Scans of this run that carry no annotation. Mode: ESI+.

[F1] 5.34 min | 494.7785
INTENSE [>30%] at m/z 136.075,183.149,155.082,245.127,217.133,229.156,235.144,396.188,211.144,127.087,294.146,268.166,399.203.
MODERATE [10-30%] at m/z 184.151,337.223,400.206,200.149,461.284.

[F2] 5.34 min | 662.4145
INTENSE [>30%] at m/z 229.154,185.163,183.148.
MODERATE [10-30%] at m/z 244.129,211.145,169.134,407.203,251.150,363.175,230.114,110.073,235.142,136.076,226.117,245.115,213.161,477.257,217.133.

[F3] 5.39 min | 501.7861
INTENSE [>30%] at m/z 229.154,136.076,183.149,217.133,155.082,185.166.
MODERATE [10-30%] at m/z 245.127,110.072,211.145,251.149,286.176,213.159,261.121,120.081,383.228,246.130.
FAINT [<10%] at m/z 223.155,111.075.

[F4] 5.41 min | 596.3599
INTENSE [>30%] at m/z 244.129,147.077,229.155,554.336.
MODERATE [10-30%] at m/z 245.130,169.135,441.248,120.081,217.132,227.101,211.145,342.179,171.148,413.253,110.072,526.332,183.149,197.129.

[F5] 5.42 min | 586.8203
INTENSE [>30%] at m/z 120.081,342.180,199.108,227.100,245.117,211.141,229.155,455.261,558.012,427.263,171.151,583.322,195.115,126.055,169.132.
MODERATE [10-30%] at m/z 183.151,197.129,358.210.

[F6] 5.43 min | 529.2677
INTENSE [>30%] at m/z 229.155.
MODERATE [10-30%] at m/z 225.124,273.125,230.157,142.086.
FAINT [<10%] at m/z 229.100,255.114,139.086,239.085,104.055,98.059,183.148,187.089,144.085,257.093,172.078,181.097,274.128.

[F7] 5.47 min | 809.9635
INTENSE [>30%] at m/z 360.191,263.139.
MODERATE [10-30%] at m/z 361.193.
FAINT [<10%] at m/z 200.139,264.141,638.350,409.242,195.113,228.134,537.300,308.196,197.129,459.260,639.354,296.194,98.061,126.055,362.195.

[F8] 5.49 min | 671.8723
INTENSE [>30%] at m/z 197.128,296.196,169.134.
MODERATE [10-30%] at m/z 344.182,227.103,229.154,215.137,395.264,170.139,110.073,183.149,574.321,583.321,136.076,217.132,244.128.
FAINT [<10%] at m/z 171.147,211.145.

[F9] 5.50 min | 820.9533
INTENSE [>30%] at m/z 360.191,707.389,200.139,263.138,707.889.
MODERATE [10-30%] at m/z 361.193,229.153,264.145,365.219.
FAINT [<10%] at m/z 708.395,228.133,708.899,244.130,230.113,183.149,308.197,382.172,195.112.

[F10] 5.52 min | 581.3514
INTENSE [>30%] at m/z 360.190,229.154,263.138,136.076,197.164,110.073,348.202.
MODERATE [10-30%] at m/z 461.282,183.149,235.145,211.143,98.100,223.153,230.157,225.159,236.152,244.127,245.126.

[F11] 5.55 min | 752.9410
INTENSE [>30%] at m/z 360.190,263.138.
MODERATE [10-30%] at m/z 361.193,211.145,183.150,537.296,229.153,264.140.
FAINT [<10%] at m/z 523.347,751.432,227.100,197.131,230.114,195.116,424.276,244.130,409.243,638.350.

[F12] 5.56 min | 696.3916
INTENSE [>30%] at m/z 245.114,200.139,583.324.
MODERATE [10-30%] at m/z 455.263,342.180,120.081,246.116,638.349,217.134,197.129,427.271,183.113,584.324,155.119,229.155,456.267,409.247,126.054.

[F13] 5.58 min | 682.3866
INTENSE [>30%] at m/z 263.138,360.189,229.154,211.144,361.195,226.120,340.161,183.150,213.122.
MODERATE [10-30%] at m/z 173.126,326.139,344.178,245.129,264.143,217.135,155.118,638.357,233.133.

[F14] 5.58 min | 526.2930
INTENSE [>30%] at m/z 245.114,229.154,342.179,197.165,120.081,217.133,455.264.
MODERATE [10-30%] at m/z 427.270,227.121,84.047,255.110,251.148,461.281,183.149,195.112,340.197,223.155,246.118.

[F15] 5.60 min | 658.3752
INTENSE [>30%] at m/z 245.114.
MODERATE [10-30%] at m/z 583.317,342.181,455.262,211.143,217.135,584.324,120.082,246.113,183.149,229.157,296.195,308.193,638.350,101.072,169.133,171.149,126.055.

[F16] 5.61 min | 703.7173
INTENSE [>30%] at m/z 200.139,245.113,229.155,638.347,183.150.
MODERATE [10-30%] at m/z 183.114,425.213,197.129,169.134,155.122,228.136,217.134,211.144,215.138,583.325,425.704,308.192,120.080.

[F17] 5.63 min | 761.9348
INTENSE [>30%] at m/z 244.128,229.154.
MODERATE [10-30%] at m/z 245.130,147.078,383.227,217.131,360.188,226.119,211.144,365.216,183.149,337.223.
FAINT [<10%] at m/z 325.186,197.128,321.156,344.183,136.076,155.081.

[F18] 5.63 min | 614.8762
INTENSE [>30%] at m/z 229.154,592.318.
MODERATE [10-30%] at m/z 360.191,263.138,171.150,183.149,230.157,342.177,211.143,110.070,564.328,479.237,223.152,451.248,199.142,155.082,217.133,337.217.

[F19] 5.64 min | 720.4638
INTENSE [>30%] at m/z 244.129,281.222,253.227.
MODERATE [10-30%] at m/z 282.224,477.342,440.247,140.144,245.132,378.275,169.133.
FAINT [<10%] at m/z 478.344,147.076,229.155,154.158,441.252,215.140,254.231,449.347.

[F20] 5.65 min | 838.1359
INTENSE [>30%] at m/z 245.113,821.418.
MODERATE [10-30%] at m/z 583.320,822.417,653.361,793.417,340.161,794.425,226.121,455.266,246.114,337.218,827.424,213.082,638.354,577.293,620.323,810.410.

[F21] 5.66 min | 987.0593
INTENSE [>30%] at m/z 245.113.
MODERATE [10-30%] at m/z 583.320,246.114,984.480,827.426,342.179,584.328,828.429,751.435,472.290,985.480.
FAINT [<10%] at m/z 365.214,373.173,229.157,486.257,314.192,555.329,383.222.

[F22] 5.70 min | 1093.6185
INTENSE [>30%] at m/z 344.181,926.496.
MODERATE [10-30%] at m/z 227.102,583.321,927.500,345.183.
FAINT [<10%] at m/z 199.107,229.119,584.326,1032.606,928.506,455.264,342.180,638.349,472.239,865.474,247.128,1033.606.

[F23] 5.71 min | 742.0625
INTENSE [>30%] at m/z 200.139.
MODERATE [10-30%] at m/z 211.144,155.119,183.149,183.113,228.134,666.687,141.103,666.019,201.143,229.153,666.350.
FAINT [<10%] at m/z 195.113,227.101,344.183,474.743,308.193,230.114.

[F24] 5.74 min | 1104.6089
INTENSE [>30%] at m/z 344.181,990.544.
MODERATE [10-30%] at m/z 991.044,200.139,991.554,926.490,927.503,818.964,308.194,345.183,227.103,1104.606,583.323,229.120,228.135,638.351,992.047,584.322.

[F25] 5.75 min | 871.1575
INTENSE [>30%] at m/z 344.181,227.103,583.323,340.160.
MODERATE [10-30%] at m/z 527.279,455.265,345.182,453.245,199.108,653.362,342.181,638.352,226.118,472.290,584.324,229.117,654.372,635.352.

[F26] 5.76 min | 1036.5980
INTENSE [>30%] at m/z 344.181.
MODERATE [10-30%] at m/z 227.102,583.322,926.496,927.498,345.184,199.108,455.265.
FAINT [<10%] at m/z 584.323,454.228,472.239,247.129,326.170,473.238,229.118,342.181,472.292,928.503.

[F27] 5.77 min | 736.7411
INTENSE [>30%] at m/z 200.140,344.181,244.129,620.339,199.108,474.739.
MODERATE [10-30%] at m/z 229.153,183.147,183.113,169.134,197.128,227.100,583.328,228.132,537.297,155.118,229.121,426.212.

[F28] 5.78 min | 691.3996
INTENSE [>30%] at m/z 344.180,342.180,583.322,455.264,227.102,183.150,245.124,217.134,211.144,120.083,427.271,199.109,638.352,472.290,308.196,537.300,229.117,169.135.

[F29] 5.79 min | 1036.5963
INTENSE [>30%] at m/z 344.181,583.322.
MODERATE [10-30%] at m/z 926.495,227.101,229.117,345.183,454.233,927.497,472.240,342.182,199.108.
FAINT [<10%] at m/z 584.326,228.104,928.504,247.126,751.434,585.328,638.345.

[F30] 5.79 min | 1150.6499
INTENSE [>30%] at m/z 583.323,926.493,927.496,584.327,807.476,455.263,225.160.
MODERATE [10-30%] at m/z 342.180,1150.647,472.238,344.179,808.482,928.504,456.264,343.183,427.265,472.290,197.168.

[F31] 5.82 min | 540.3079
INTENSE [>30%] at m/z 213.086,217.134,229.155,155.081,136.075,296.196,120.082,169.134,376.220,475.219,197.131,187.106,245.127,310.138,183.149,473.272,409.206,508.275.

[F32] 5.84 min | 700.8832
INTENSE [>30%] at m/z 229.153,383.226,155.082,286.175,245.121.
MODERATE [10-30%] at m/z 217.131,211.144,230.157,611.359,183.148,337.219,127.086,371.210,384.235,184.148,261.119,263.142,284.140.

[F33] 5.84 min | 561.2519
INTENSE [>30%] at m/z 561.252,525.259,229.155,441.215,204.138,525.760,303.205,394.196,441.712,304.207,430.183.
MODERATE [10-30%] at m/z 136.076,183.151,476.730,391.677,345.667,140.143,310.149.

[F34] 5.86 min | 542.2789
INTENSE [>30%] at m/z 213.086,155.082,136.078,217.133,183.151,229.153,187.108,252.134,245.128,337.221,399.196,365.222,312.156,466.229,447.223.
MODERATE [10-30%] at m/z 285.194,475.217,120.081.

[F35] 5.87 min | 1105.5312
INTENSE [>30%] at m/z 1105.532.
MODERATE [10-30%] at m/z 344.179,1085.554,1084.545,227.101,342.175,454.230,583.325,278.146,421.295,926.498,891.495.
FAINT [<10%] at m/z 345.188,409.268,891.656,1048.442,759.960,972.488.

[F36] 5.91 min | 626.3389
INTENSE [>30%] at m/z 623.031,624.032.
MODERATE [10-30%] at m/z 229.154,298.190,199.121,541.005,559.020.
FAINT [<10%] at m/z 326.186,622.026,227.104,477.986,282.145,411.981,86.103,120.080,229.120,478.989,456.984.

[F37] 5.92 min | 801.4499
INTENSE [>30%] at m/z 360.190.
MODERATE [10-30%] at m/z 263.139,537.304,361.194,244.133,229.151,467.282,296.197,398.216.
FAINT [<10%] at m/z 266.113,308.193,180.061,639.373,223.109,280.208,638.348,361.240,507.764.

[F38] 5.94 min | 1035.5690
INTENSE [>30%] at m/z 245.114,583.321,827.426.
MODERATE [10-30%] at m/z 638.352,1032.605,1033.600,584.329,927.500,355.157,537.301,391.233,246.117,828.429,848.447,455.267,342.182,409.245,682.397.

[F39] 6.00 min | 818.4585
INTENSE [>30%] at m/z 344.180,227.103,211.144,229.155.
MODERATE [10-30%] at m/z 229.121,710.421,310.213,247.127,245.124,711.423,472.288,611.353,199.109,183.149,584.352,583.326,127.084,399.192.

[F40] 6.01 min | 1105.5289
INTENSE [>30%] at m/z 1105.533,344.180.
MODERATE [10-30%] at m/z 926.489,227.102,365.220,427.273,229.120,1085.540,583.324,337.232,199.107,1084.562.
FAINT [<10%] at m/z 342.175,455.271,345.182,825.178,964.544,809.436.

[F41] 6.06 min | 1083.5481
INTENSE [>30%] at m/z 344.181,583.323,926.496.
MODERATE [10-30%] at m/z 1032.603,227.104,345.186,927.500,848.456,242.149,638.355,928.500,1083.554,455.266,1033.611,120.078,809.444,247.129,584.332.

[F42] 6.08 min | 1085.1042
INTENSE [>30%] at m/z 344.181,583.324,926.487,227.101.
MODERATE [10-30%] at m/z 927.499,638.347,639.355,472.240,1032.607,409.243,928.506,345.185,620.332,342.182,848.452,1033.612,391.229,537.296.

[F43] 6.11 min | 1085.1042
INTENSE [>30%] at m/z 344.180,583.320.
MODERATE [10-30%] at m/z 848.448,926.490,927.489,345.183,638.354,227.103,454.227,472.292,1032.615,199.114,245.113,391.239,933.524,298.185,455.264,619.355.

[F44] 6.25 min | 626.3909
INTENSE [>30%] at m/z 623.031,624.032.
MODERATE [10-30%] at m/z 360.189,263.139,140.142,477.992.
FAINT [<10%] at m/z 331.950,239.213,478.992,361.190,541.005,125.994,164.935,195.114,351.958,415.980,374.966,476.990.

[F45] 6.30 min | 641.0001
INTENSE [>30%] at m/z 602.025,120.082,342.176,461.290,386.251,155.114,100.079,115.086,255.156,184.152,80.951,374.758,171.114,178.082,337.044,537.008,293.156,567.738.

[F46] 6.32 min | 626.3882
INTENSE [>30%] at m/z 623.031,624.032.
MODERATE [10-30%] at m/z 263.140,541.008,360.193.
FAINT [<10%] at m/z 361.190,542.006,559.015,478.992,456.992,239.210,476.995,414.975,413.973,477.991,351.961,264.133,455.983.

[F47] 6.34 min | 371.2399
INTENSE [>30%] at m/z 371.239.
MODERATE [10-30%] at m/z 329.198,330.198,144.988.
FAINT [<10%] at m/z 365.002,115.962,287.965,140.841,100.906,150.848,241.107,230.926,242.951,327.184,222.984,273.138,262.080,313.199.

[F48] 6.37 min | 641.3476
INTENSE [>30%] at m/z 602.021,344.182,604.029,342.179,454.277,345.185,472.295,583.324,358.203,279.198,227.105,85.092,456.262,107.086,225.165,400.448,326.893,168.994.

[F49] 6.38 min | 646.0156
INTENSE [>30%] at m/z 644.008.
MODERATE [10-30%] at m/z 229.152,646.022,464.819,591.281.
FAINT [<10%] at m/z 461.271,280.142,296.176,345.187,372.937,437.113,449.548,643.201,375.848,536.156,157.011,406.257,225.151.

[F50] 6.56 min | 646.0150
INTENSE [>30%] at m/z 644.008.
MODERATE [10-30%] at m/z 643.045.
FAINT [<10%] at m/z 161.118,308.076,267.112,318.689,417.188,597.023,644.101,635.260,227.103,517.799,138.050,185.164,522.764,360.192,373.025,409.831.

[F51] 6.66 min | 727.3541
INTENSE [>30%] at m/z 374.160,211.144,183.149,402.158,375.164,326.208,403.152.
MODERATE [10-30%] at m/z 307.082,643.998,116.070,184.151,229.153,263.140,360.188,304.250,129.112,500.218.
FAINT [<10%] at m/z 162.940.

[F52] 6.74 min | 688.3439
INTENSE [>30%] at m/z 335.149,363.142,183.150,211.145,268.073,116.070.
MODERATE [10-30%] at m/z 460.196,327.208,326.209,336.151,229.151,212.151,105.035.
FAINT [<10%] at m/z 184.152,250.059,574.288,364.146,337.150.

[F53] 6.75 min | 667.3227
INTENSE [>30%] at m/z 292.107,264.113.
MODERATE [10-30%] at m/z 185.071,265.115,293.110,213.065,512.760,622.029.
FAINT [<10%] at m/z 265.176,229.157,489.090,464.207,626.930,130.067,567.795,343.181,162.048,264.159.

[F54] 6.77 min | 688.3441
INTENSE [>30%] at m/z 335.149,211.143,183.150,363.145,268.072.
MODERATE [10-30%] at m/z 364.144,336.150,326.206,269.073,212.146,460.198,116.072.
FAINT [<10%] at m/z 250.055,184.152,229.153,279.097,461.188,327.203.

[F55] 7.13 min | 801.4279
INTENSE [>30%] at m/z 229.154,335.148.
MODERATE [10-30%] at m/z 363.144,211.146,460.196,230.157,439.291,336.146,364.144,183.154,101.925.
FAINT [<10%] at m/z 245.227,559.037,573.279,350.865,390.828,275.124,372.100.

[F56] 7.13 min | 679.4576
INTENSE [>30%] at m/z 679.457.
FAINT [<10%] at m/z 102.071,535.176,613.016,607.399,676.388,168.859,326.214,279.052,556.779,571.148,198.982,438.273,135.001,420.141,192.141,308.774,353.951.

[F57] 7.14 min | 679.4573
INTENSE [>30%] at m/z 679.460.
FAINT [<10%] at m/z 448.234,177.068,622.039,429.165,152.889,271.198,641.994,135.001,625.199,372.154,384.823,352.879,456.257,354.985,496.818,326.767,647.220.

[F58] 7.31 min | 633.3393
INTENSE [>30%] at m/z 280.143,308.138,183.149.
MODERATE [10-30%] at m/z 281.148,211.143,326.206,213.063,229.150,142.087,214.995,351.115,185.071,282.156,438.202,167.065,162.055,245.006.
FAINT [<10%] at m/z 294.022.

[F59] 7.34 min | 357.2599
INTENSE [>30%] at m/z 357.260.
MODERATE [10-30%] at m/z 188.070,146.064,286.985,159.099,118.065,299.116,325.345.
FAINT [<10%] at m/z 161.014,156.103,169.069,130.998,309.952,251.944,90.981,342.052,132.083,355.276.

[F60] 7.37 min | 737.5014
INTENSE [>30%] at m/z 737.500.
MODERATE [10-30%] at m/z 565.515.
FAINT [<10%] at m/z 566.516,443.712,200.857,444.169,290.250,567.529,117.091,300.999,559.056,73.096,553.056,133.968,299.254,249.890,606.919,95.084.

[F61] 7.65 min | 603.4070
INTENSE [>30%] at m/z 603.407.
FAINT [<10%] at m/z 529.155,503.090,348.382,509.746,520.280,529.429,408.745,236.099,322.108,189.073,231.128,308.959,371.166,426.193,561.365,567.065,302.833.

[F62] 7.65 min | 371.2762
INTENSE [>30%] at m/z 371.275,283.264.
MODERATE [10-30%] at m/z 124.089,230.027,118.978,310.229,369.295,311.319.
FAINT [<10%] at m/z 125.094,220.935,352.330,179.023,306.024,255.204,353.155,158.044,292.837,80.951.

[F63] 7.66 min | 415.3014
INTENSE [>30%] at m/z 415.300.
MODERATE [10-30%] at m/z 119.085.
FAINT [<10%] at m/z 341.802,120.091,83.052,171.117,141.967,171.059,165.119,124.095,322.769,95.084,205.111,413.283,108.088,111.051,192.031,373.874.

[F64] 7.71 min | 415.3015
INTENSE [>30%] at m/z 415.304.
MODERATE [10-30%] at m/z 297.276,119.088,102.102,188.925.
FAINT [<10%] at m/z 123.085,132.996,167.076,282.958,355.115,355.311,135.091,91.057,92.059,283.255,111.045,275.042,351.022.

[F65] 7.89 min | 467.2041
INTENSE [>30%] at m/z 198.965,355.078,467.206,311.090,242.955.
MODERATE [10-30%] at m/z 464.304,465.232,356.078,355.142,465.306.
FAINT [<10%] at m/z 357.074,244.907,274.021,176.067,216.976,145.976,180.903,309.066.

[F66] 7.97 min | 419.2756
INTENSE [>30%] at m/z 419.275.
MODERATE [10-30%] at m/z 331.167,293.136,417.241.
FAINT [<10%] at m/z 183.090,288.107,322.255,266.969,159.018,157.992,251.975,149.059,170.091,179.052,189.010,217.157,288.160,364.179.

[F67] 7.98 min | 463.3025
INTENSE [>30%] at m/z 463.299.
MODERATE [10-30%] at m/z 343.222.
FAINT [<10%] at m/z 171.062,242.167,285.989,218.995,320.085,423.011,156.076,354.229,232.982,288.090,339.154,347.196,348.075,268.899,345.243,181.034.

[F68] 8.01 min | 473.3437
INTENSE [>30%] at m/z 473.343.
FAINT [<10%] at m/z 125.096,242.917,311.297,200.221,312.295,129.060,305.128,253.809,370.817,306.870,385.791,131.003,240.916,140.962,151.032,277.908,344.011.

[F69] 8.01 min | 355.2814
INTENSE [>30%] at m/z 355.279.
MODERATE [10-30%] at m/z 353.265,100.069,277.259,121.102,143.163.
FAINT [<10%] at m/z 81.068,331.213,311.343,118.076,313.202,109.103,77.010,83.085,325.331,186.100,192.221,124.086.

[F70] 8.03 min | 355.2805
INTENSE [>30%] at m/z 355.281.
FAINT [<10%] at m/z 117.076,353.320,148.090,162.096,353.260,309.106,99.067,163.117,192.858,277.166,325.335,290.975,230.141,224.096,249.225,353.062,113.078.

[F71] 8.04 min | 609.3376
INTENSE [>30%] at m/z 609.340.
FAINT [<10%] at m/z 373.194,606.419,362.655,222.145,284.200,368.054,178.135,270.979,307.874,606.190,341.960,422.026,521.937,494.375,331.227,285.025,293.252.

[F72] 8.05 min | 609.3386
INTENSE [>30%] at m/z 609.338.
FAINT [<10%] at m/z 607.319,464.708,72.884,283.831,361.123,503.773,565.008,313.269,606.419,103.054,454.158,260.179,299.047,374.047,383.136,132.985,363.742.

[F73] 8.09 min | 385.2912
INTENSE [>30%] at m/z 385.290.
FAINT [<10%] at m/z 267.050,185.111,339.073,383.101,87.043,338.382,155.104,383.267,215.135,344.867,329.168,309.963,136.051,129.053,155.079,267.102,359.203.

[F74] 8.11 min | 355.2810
INTENSE [>30%] at m/z 355.281.
FAINT [<10%] at m/z 145.098,230.138,197.963,143.091,144.104,220.043,299.287,339.348,149.132,281.188,105.071,186.100,101.042,138.090,193.140,121.068,323.180.

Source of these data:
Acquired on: maxis
Study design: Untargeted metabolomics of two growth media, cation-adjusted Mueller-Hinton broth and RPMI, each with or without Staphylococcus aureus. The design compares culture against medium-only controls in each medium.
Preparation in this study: Untargeted reversed-phase C18 HRLC-MS/MS on a Bruker maxis instrument.
Run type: medium control
Medium: CA-MHB
Project: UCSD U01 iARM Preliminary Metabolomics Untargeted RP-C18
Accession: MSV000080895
